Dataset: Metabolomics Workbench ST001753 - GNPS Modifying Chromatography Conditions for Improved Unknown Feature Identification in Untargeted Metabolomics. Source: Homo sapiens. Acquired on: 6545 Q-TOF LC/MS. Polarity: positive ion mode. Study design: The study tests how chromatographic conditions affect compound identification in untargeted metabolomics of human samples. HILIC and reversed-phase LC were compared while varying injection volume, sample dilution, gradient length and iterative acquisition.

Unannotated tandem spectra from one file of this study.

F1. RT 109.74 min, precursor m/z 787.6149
| m/z | rel. int. |
|---|---|
| 787.615 | 100 |
| 184.073 | 91 |
| 185.076 | 19 |
| 161.130 | 18 |
| 104.105 | 14 |
| 613.532 | 12 |
| 646.644 | 10 |
| 502.319 | 8 |
| 605.532 | 7 |
| 611.541 | 6 |

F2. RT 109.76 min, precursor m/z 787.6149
| m/z | rel. int. |
|---|---|
| 787.615 | 100 |
| 184.071 | 70 |
| 185.075 | 19 |
| 651.006 | 11 |
| 60.027 | 10 |
| 651.740 | 9 |
| 184.045 | 8 |
| 356.144 | 8 |
| 368.319 | 6 |
| 187.035 | 6 |

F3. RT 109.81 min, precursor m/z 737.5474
| m/z | rel. int. |
|---|---|
| 737.546 | 100 |
| 74.096 | 31 |
| 369.202 | 17 |
| 704.987 | 8 |
| 83.083 | 7 |
| 75.101 | 7 |
| 337.174 | 6 |
| 465.814 | 6 |
| 542.487 | 6 |
| 369.353 | 5 |

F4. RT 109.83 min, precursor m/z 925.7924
| m/z | rel. int. |
|---|---|
| 100.112 | 100 |
| 925.781 | 69 |
| 101.115 | 23 |
| 681.536 | 10 |
| 731.641 | 9 |
| 877.738 | 9 |
| 748.846 | 8 |
| 627.523 | 8 |
| 879.738 | 7 |
| 780.616 | 7 |

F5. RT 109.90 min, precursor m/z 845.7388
| m/z | rel. int. |
|---|---|
| 46.066 | 100 |
| 814.901 | 10 |
| 777.104 | 10 |
| 699.149 | 10 |
| 576.490 | 8 |
| 290.222 | 7 |
| 337.268 | 7 |
| 550.487 | 7 |
| 431.918 | 7 |
| 767.605 | 6 |

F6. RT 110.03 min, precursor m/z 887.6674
| m/z | rel. int. |
|---|---|
| 887.665 | 100 |
| 100.111 | 21 |
| 575.507 | 18 |
| 614.479 | 12 |
| 123.113 | 11 |
| 576.502 | 11 |
| 627.529 | 10 |
| 341.299 | 9 |
| 440.867 | 9 |
| 339.194 | 9 |

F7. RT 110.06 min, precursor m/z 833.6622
| m/z | rel. int. |
|---|---|
| 833.663 | 100 |
| 85.078 | 54 |
| 774.562 | 53 |
| 46.065 | 36 |
| 206.049 | 36 |
| 777.675 | 35 |
| 774.500 | 26 |
| 774.018 | 20 |
| 206.013 | 18 |
| 506.538 | 18 |

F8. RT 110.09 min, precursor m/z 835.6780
| m/z | rel. int. |
|---|---|
| 835.676 | 100 |
| 184.073 | 8 |
| 128.108 | 7 |
| 555.425 | 6 |
| 636.380 | 4 |
| 549.488 | 3 |
| 226.943 | 3 |
| 551.488 | 3 |
| 774.561 | 3 |
| 420.893 | 3 |

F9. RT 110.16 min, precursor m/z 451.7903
| m/z | rel. int. |
|---|---|
| 316.795 | 100 |
| 406.793 | 68 |
| 361.790 | 50 |
| 381.080 | 36 |
| 383.300 | 36 |
| 369.987 | 36 |
| 333.119 | 36 |
| 317.803 | 24 |
| 389.167 | 22 |
| 46.064 | 16 |

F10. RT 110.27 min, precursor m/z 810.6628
| m/z | rel. int. |
|---|---|
| 810.663 | 100 |
| 184.072 | 48 |
| 206.017 | 12 |
| 185.075 | 6 |
| 152.149 | 5 |
| 46.067 | 4 |
| 775.513 | 4 |
| 603.538 | 3 |
| 751.501 | 3 |
| 627.517 | 3 |

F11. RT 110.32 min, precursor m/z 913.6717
| m/z | rel. int. |
|---|---|
| 913.667 | 100 |
| 46.066 | 22 |
| 140.068 | 9 |
| 343.259 | 7 |
| 800.691 | 6 |
| 619.519 | 5 |
| 601.517 | 4 |
| 121.098 | 4 |
| 430.920 | 4 |
| 600.490 | 4 |

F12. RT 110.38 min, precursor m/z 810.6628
| m/z | rel. int. |
|---|---|
| 810.666 | 100 |
| 184.073 | 29 |
| 74.096 | 8 |
| 147.109 | 7 |
| 508.439 | 4 |
| 186.074 | 4 |
| 579.523 | 3 |
| 479.373 | 3 |
| 206.017 | 3 |
| 631.628 | 2 |
